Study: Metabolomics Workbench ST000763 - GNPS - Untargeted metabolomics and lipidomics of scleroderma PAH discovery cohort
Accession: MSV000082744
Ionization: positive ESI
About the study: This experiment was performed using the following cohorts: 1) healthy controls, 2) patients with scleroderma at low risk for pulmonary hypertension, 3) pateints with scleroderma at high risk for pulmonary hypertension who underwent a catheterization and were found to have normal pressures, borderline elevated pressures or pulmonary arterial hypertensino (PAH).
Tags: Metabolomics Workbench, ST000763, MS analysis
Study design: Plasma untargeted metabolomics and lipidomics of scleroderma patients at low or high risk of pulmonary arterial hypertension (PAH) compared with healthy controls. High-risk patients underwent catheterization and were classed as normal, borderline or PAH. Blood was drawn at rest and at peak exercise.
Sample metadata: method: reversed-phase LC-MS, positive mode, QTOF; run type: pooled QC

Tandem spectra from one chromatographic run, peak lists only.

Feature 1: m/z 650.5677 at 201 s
650.566 (100), 100.111 (21), 590.305 (15), 590.408 (11), 590.214 (4), 370.189 (3), 184.078 (3), 533.471 (3), 86.098 (1), 88.114 (1)

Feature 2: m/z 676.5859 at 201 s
676.589 (100), 616.176 (36), 100.112 (17), 616.431 (3), 617.188 (2), 557.159 (2), 641.514 (1), 83.084 (1), 559.460 (1), 286.307 (1), 279.241 (1)

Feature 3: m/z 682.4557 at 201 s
637.341 (100), 682.456 (44), 581.280 (18), 353.188 (7), 59.063 (6), 665.332 (5)

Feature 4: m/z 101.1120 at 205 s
101.113 (100), 84.090 (43), 56.061 (38), 55.057 (24), 59.063 (18), 83.089 (3)

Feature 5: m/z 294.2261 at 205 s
161.099 (100), 211.135 (64), 203.108 (63), 100.117 (25), 221.110 (24), 131.966 (19), 83.087 (18), 84.082 (15), 174.015 (14), 173.974 (14), 157.052 (14), 277.173 (14), 207.110 (12), 113.956 (12), 88.080 (10), 225.117 (8), 201.128 (8), 131.959 (6)

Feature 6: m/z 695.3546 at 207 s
580.524 (100), 633.261 (90), 59.063 (66), 635.456 (30), 100.109 (6)

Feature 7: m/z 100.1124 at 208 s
55.058 (100), 83.088 (68), 100.115 (57), 53.042 (4)

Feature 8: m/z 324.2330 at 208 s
279.083 (100), 264.014 (41), 282.147 (32), 223.103 (28), 201.052 (27), 112.078 (20), 69.072 (16), 57.033 (5)

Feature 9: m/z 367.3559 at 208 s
280.098 (100), 195.129 (61), 266.187 (53), 141.092 (45), 238.156 (34), 169.109 (28), 100.111 (27), 124.118 (24), 280.085 (23), 263.024 (22), 84.079 (20), 284.193 (18), 102.096 (11), 88.118 (10), 88.109 (10), 325.214 (10), 307.010 (10)

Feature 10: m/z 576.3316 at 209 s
531.278 (100), 576.333 (85), 119.085 (33), 263.131 (14), 397.200 (11), 133.064 (10), 411.187 (10), 531.307 (7), 237.172 (5), 263.119 (4), 91.058 (3)

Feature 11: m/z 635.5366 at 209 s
635.528 (100), 355.218 (76), 59.063 (34), 367.243 (17), 337.205 (11)

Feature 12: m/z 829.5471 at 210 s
829.542 (100), 767.389 (9), 798.271 (6), 769.318 (4), 769.385 (4), 100.114 (3), 219.182 (2), 798.411 (2)

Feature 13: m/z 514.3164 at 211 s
514.315 (100), 100.110 (10), 119.086 (10), 100.118 (8), 415.198 (7), 55.058 (3)

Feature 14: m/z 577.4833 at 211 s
577.489 (100), 532.274 (54), 559.468 (39), 478.188 (21), 531.278 (19), 391.355 (16), 541.450 (15), 450.200 (14), 119.086 (11), 463.389 (7), 216.102 (7), 559.494 (7), 405.370 (6), 133.065 (6), 419.407 (6), 560.468 (5), 542.463 (5), 568.936 (5), 411.180 (4), 412.182 (4), 307.117 (4), 478.404 (4), 277.203 (4), 398.215 (3), 397.196 (3), 120.087 (3), 231.193 (3), 560.405 (3)

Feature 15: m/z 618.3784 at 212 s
531.276 (100), 88.112 (62), 88.077 (28), 559.182 (16), 514.177 (16), 119.084 (15), 577.174 (12), 573.329 (12), 133.066 (12), 307.133 (9), 577.190 (8), 397.194 (7), 559.156 (4), 558.165 (4)

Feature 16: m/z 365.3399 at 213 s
365.345 (100), 180.079 (23), 109.099 (21), 266.194 (19), 181.095 (15), 67.054 (9), 264.130 (9), 261.020 (9), 95.088 (8), 244.916 (4), 222.124 (4)

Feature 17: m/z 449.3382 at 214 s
449.340 (100), 59.062 (30), 241.061 (5), 59.068 (5)

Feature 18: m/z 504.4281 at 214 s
428.362 (100), 504.423 (27), 446.377 (24), 165.093 (7), 88.077 (6), 59.064 (5), 121.064 (4), 421.214 (4)

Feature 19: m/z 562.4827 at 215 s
562.482 (100), 463.373 (64), 427.359 (39), 502.293 (28), 167.070 (17), 403.367 (14), 88.111 (13), 544.478 (13), 502.257 (12), 100.109 (8), 502.324 (8), 445.344 (8), 88.078 (3), 84.083 (3)

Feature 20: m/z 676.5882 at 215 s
616.178 (100), 676.593 (78), 100.112 (25), 279.233 (15), 557.156 (7), 616.412 (7), 577.388 (5), 557.189 (5)

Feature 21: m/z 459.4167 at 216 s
459.415 (100), 59.063 (30), 339.210 (10), 100.111 (10), 287.141 (6), 88.074 (4), 325.219 (3)

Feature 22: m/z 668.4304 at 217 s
651.359 (100), 668.435 (17), 595.295 (15), 353.190 (8)

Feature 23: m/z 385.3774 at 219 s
100.115 (100), 88.074 (94), 201.159 (47), 88.121 (47), 88.110 (31), 59.063 (26)

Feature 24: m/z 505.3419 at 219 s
505.344 (100), 59.063 (27), 447.371 (10), 447.397 (3)

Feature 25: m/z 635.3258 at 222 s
635.325 (100), 579.262 (29), 523.205 (24), 467.136 (13), 219.172 (7), 361.093 (6), 163.111 (3), 223.050 (2), 271.200 (2), 279.119 (2), 411.081 (2), 618.187 (1), 305.026 (1), 173.105 (1), 241.197 (1), 215.151 (1)

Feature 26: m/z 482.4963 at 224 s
283.169 (100), 100.114 (65), 447.410 (53), 88.111 (53), 465.382 (36), 429.407 (35), 88.077 (33), 465.373 (27), 89.063 (24), 283.195 (21), 297.158 (21), 81.069 (11), 133.085 (10), 422.253 (9), 328.282 (8), 328.305 (8)

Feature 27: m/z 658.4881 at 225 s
658.484 (100), 641.393 (25), 100.110 (23), 177.088 (18), 559.291 (9), 147.115 (8), 133.065 (5), 291.163 (3), 622.463 (2), 559.319 (2)

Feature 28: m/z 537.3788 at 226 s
385.296 (100), 403.304 (83), 537.381 (60), 282.053 (31), 403.323 (20), 129.056 (19), 147.063 (16), 281.043 (16), 520.144 (14), 504.107 (14), 282.065 (13), 111.046 (12), 83.055 (9), 461.200 (7), 438.209 (7), 385.328 (6), 371.095 (6), 129.048 (5), 59.061 (5), 239.245 (4), 519.344 (4), 400.033 (3)

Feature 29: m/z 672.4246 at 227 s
672.425 (100), 573.322 (72), 161.133 (24), 100.113 (15), 547.023 (15), 573.288 (9), 119.082 (6), 59.064 (6), 559.067 (6), 439.248 (5), 263.118 (4), 307.116 (4), 263.133 (3), 589.103 (3), 133.063 (3), 133.104 (2)

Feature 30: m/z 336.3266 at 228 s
336.330 (100), 319.297 (23), 319.308 (7), 69.073 (7), 121.101 (7), 83.090 (5), 319.178 (5), 319.282 (5), 135.111 (5), 301.293 (5), 81.065 (4), 55.062 (3), 254.253 (2), 219.214 (2), 137.135 (2), 97.069 (1)

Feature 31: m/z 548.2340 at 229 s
217.128 (100), 531.285 (32), 531.220 (27), 291.152 (24), 101.041 (14), 548.237 (13), 266.991 (11), 191.056 (10), 291.136 (9), 291.160 (9), 175.076 (7), 355.073 (7), 159.082 (6), 291.143 (5), 175.059 (4), 119.088 (4), 355.060 (3)

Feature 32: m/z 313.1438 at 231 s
149.024 (100), 91.057 (67), 205.082 (19), 313.140 (7)

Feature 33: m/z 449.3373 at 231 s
449.341 (100), 59.063 (57), 100.113 (3), 389.262 (3), 377.181 (3), 197.007 (2)

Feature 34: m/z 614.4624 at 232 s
614.460 (100), 177.092 (35), 415.238 (5), 415.223 (5), 429.216 (5), 459.026 (3), 569.380 (3), 430.978 (2), 133.078 (1)

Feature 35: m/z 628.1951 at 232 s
355.069 (100), 371.101 (97), 628.194 (69), 223.063 (27), 445.120 (25), 266.998 (25), 281.049 (20), 341.018 (19), 429.089 (17), 207.033 (8), 297.085 (7), 593.161 (7), 611.175 (4)

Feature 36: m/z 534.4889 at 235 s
534.490 (100), 100.112 (34), 427.086 (27), 517.217 (26), 397.047 (25), 411.081 (23), 439.124 (16), 435.268 (16), 439.106 (8), 115.099 (4)

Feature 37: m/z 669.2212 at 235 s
669.222 (100), 59.063 (22), 219.175 (10), 59.086 (2)

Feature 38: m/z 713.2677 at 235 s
713.277 (100), 100.112 (34), 653.131 (15), 163.110 (14), 614.178 (12), 528.268 (10), 101.116 (8), 219.171 (7), 530.461 (6), 607.210 (4)

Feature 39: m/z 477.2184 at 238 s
435.174 (100), 477.220 (84), 414.981 (65), 416.943 (46), 165.031 (41), 183.047 (35), 228.998 (29), 276.893 (21), 416.963 (20), 417.141 (20), 128.954 (18), 356.919 (18), 229.009 (15), 417.004 (13), 417.163 (13), 147.022 (12), 326.979 (12), 59.062 (11), 284.924 (11), 270.911 (11), 372.882 (6)

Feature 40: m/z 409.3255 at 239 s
409.326 (100), 392.286 (81), 149.022 (49), 150.026 (27), 262.148 (7), 167.036 (7), 168.036 (7), 280.164 (6), 113.137 (4), 220.970 (3)

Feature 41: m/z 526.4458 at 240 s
88.115 (100), 509.391 (73), 526.442 (72), 88.075 (46), 509.463 (37), 100.113 (35), 103.038 (22), 83.091 (15), 327.202 (10)

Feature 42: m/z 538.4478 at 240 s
100.114 (100), 281.047 (56), 386.286 (30), 503.096 (26), 207.034 (25), 431.061 (24), 223.063 (23), 282.052 (19), 404.315 (15), 159.075 (14), 83.081 (3)

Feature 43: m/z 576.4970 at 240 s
559.471 (100), 576.493 (61), 279.232 (37), 541.462 (12), 523.441 (8), 559.394 (5), 95.085 (5), 541.437 (5), 88.112 (4), 447.356 (4), 173.132 (3), 81.070 (3), 123.116 (3), 531.283 (3), 475.375 (3), 209.148 (3)

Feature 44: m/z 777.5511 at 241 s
777.563 (100), 618.176 (17), 617.167 (14), 618.193 (11), 673.409 (10), 100.113 (6), 219.173 (5), 715.396 (5), 592.257 (5), 717.395 (3), 524.309 (3), 195.102 (2), 759.560 (2)

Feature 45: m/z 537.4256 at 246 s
537.428 (100), 59.064 (29), 281.049 (10), 477.330 (6), 361.097 (5), 88.112 (3), 442.132 (2), 416.016 (2), 282.062 (1), 147.068 (1), 121.061 (1)

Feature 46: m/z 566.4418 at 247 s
369.351 (100), 566.448 (77), 479.367 (15), 88.113 (7), 419.351 (7), 243.208 (4), 265.182 (4), 419.363 (3), 391.324 (3), 215.176 (3)

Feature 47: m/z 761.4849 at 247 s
761.485 (100), 219.174 (73), 744.456 (13), 616.175 (7), 179.105 (4), 701.402 (4), 143.154 (3), 520.204 (3), 688.393 (2)

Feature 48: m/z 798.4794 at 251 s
798.480 (100), 391.277 (16), 184.071 (8), 167.036 (7), 795.968 (7), 780.559 (5), 149.029 (4), 431.222 (4), 738.341 (3), 699.362 (3), 699.393 (3), 563.284 (2), 780.232 (2), 716.361 (2), 100.118 (2), 639.500 (1), 279.160 (1), 417.235 (1), 119.089 (1), 71.087 (1)

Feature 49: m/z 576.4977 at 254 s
559.472 (100), 576.494 (58), 279.233 (27), 523.451 (10), 541.459 (9), 447.348 (6), 461.363 (5), 541.486 (5), 375.330 (4)

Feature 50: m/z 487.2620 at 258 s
487.262 (100), 353.190 (33), 426.959 (16), 159.020 (9), 424.952 (6), 457.027 (4), 83.047 (2)

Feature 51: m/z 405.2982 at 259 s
405.295 (100), 149.024 (53), 275.167 (21), 261.154 (17), 71.087 (16), 322.206 (13), 100.111 (10), 238.920 (9), 59.063 (8), 241.035 (6), 113.135 (6), 345.149 (6), 344.905 (6), 57.074 (5), 345.001 (5), 345.187 (5), 167.037 (4), 293.180 (4), 84.085 (4), 222.878 (4), 127.152 (3), 259.031 (3), 222.887 (2)
